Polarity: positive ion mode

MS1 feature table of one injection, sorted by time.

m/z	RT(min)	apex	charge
424.364	12.45	1.2e1	-
100.817	12.45	6.1e0	-
600.475	12.46	1.8e1	-
183.926	12.46	1.3e1	-
140.951	12.46	1.2e1	-
644.504	12.46	8.1e0	-
100.708	12.46	4.3e0	-
187.928	12.48	2.1e1	-
556.441	12.48	1.6e1	-
301.144	12.50	2.4e1	-
163.973	12.50	9.1e0	-
528.413	12.51	1.9e1	-
572.443	12.51	1.4e1	-
454.387	12.51	1.2e1	-
114.952	12.51	1.0e1	-
114.019	12.51	1.0e1	-
281.060	12.51	1.0e1	-
116.975	12.51	8.1e0	-
513.415	12.51	6.1e0	-
144.988	12.53	2.7e1	-
147.954	12.53	1.7e1	-
482.844	12.53	8.6e0	-
245.888	12.55	1.3e1	-
124.966	12.55	1.1e1	-
423.340	12.58	7.1e0	-
156.997	12.60	1.8e1	-
103.962	12.60	1.4e1	-
241.883	12.60	1.0e1	-
468.393	12.62	2.1e1	-
110.978	12.63	8.9e0	-
105.962	12.63	7.1e0	-
163.963	12.63	6.6e0	-
153.135	12.63	4.1e0	-
153.959	12.65	1.7e1	-
391.296	12.65	9.4e0	-
158.965	12.67	2.2e1	-
291.889	12.67	1.8e1	-
296.892	12.67	8.1e0	-
109.517	12.67	8.1e0	-
283.266	12.67	7.1e0	-
101.072	12.68	2.0e1	-
161.968	12.68	1.2e1	-
183.927	12.68	1.2e1	-
100.922	12.68	7.1e0	-
101.075	12.70	1.7e1	-
482.836	12.70	1.0e1	-
100.290	12.70	8.8e0	-
112.960	12.70	4.1e0	-
178.994	12.72	1.0e1	-
102.014	12.72	9.1e0	-
302.883	12.72	8.1e0	-
401.300	12.72	4.1e0	-
102.509	12.74	2.5e1	-
484.392	12.74	2.4e1	-
149.937	12.74	1.9e1	-
125.973	12.74	1.2e1	-
314.910	12.74	1.0e1	-
183.970	12.74	9.3e0	-
702.528	12.74	8.1e0	-
113.523	12.75	6.1e0	-
153.962	12.77	1.7e1	-
485.380	12.77	7.1e0	-
211.433	12.77	6.6e0	-
153.130	12.77	6.1e0	-
201.972	12.77	6.1e0	-
526.446	12.77	4.1e0	-
160.943	12.77	3.0e0	-
161.975	12.79	1.6e1	-
313.907	12.79	1.4e1	-
174.964	12.79	1.2e1	-
379.304	12.79	9.1e0	-
116.976	12.79	7.1e0	-
468.393	12.80	1.7e1	-
149.025	12.80	1.4e1	-
339.153	12.80	1.3e1	-
111.981	12.80	6.1e0	-
407.357	12.80	6.0e0	-
293.889	12.82	1.4e1	-
291.894	12.84	1.6e1	-
156.991	12.84	1.5e1	-
181.927	12.84	1.3e1	-
185.929	12.84	1.1e1	-
810.567	12.84	9.1e0	-
110.019	12.84	9.1e0	-
429.316	12.84	7.1e0	-
498.398	12.85	8.1e0	-
106.909	12.85	5.1e0	-
705.562	12.85	4.1e0	-
528.424	12.87	1.2e1	-
339.163	12.87	9.1e0	-
223.990	12.89	1.5e1	-
228.238	12.89	1.2e1	-
396.336	12.89	1.2e1	-
109.971	12.89	1.1e1	-
424.369	12.89	1.0e1	-
766.543	12.89	9.1e0	-
126.963	12.89	5.1e0	-
103.962	12.91	1.9e1	-
184.925	12.91	1.4e1	-
128.035	12.91	7.6e0	-
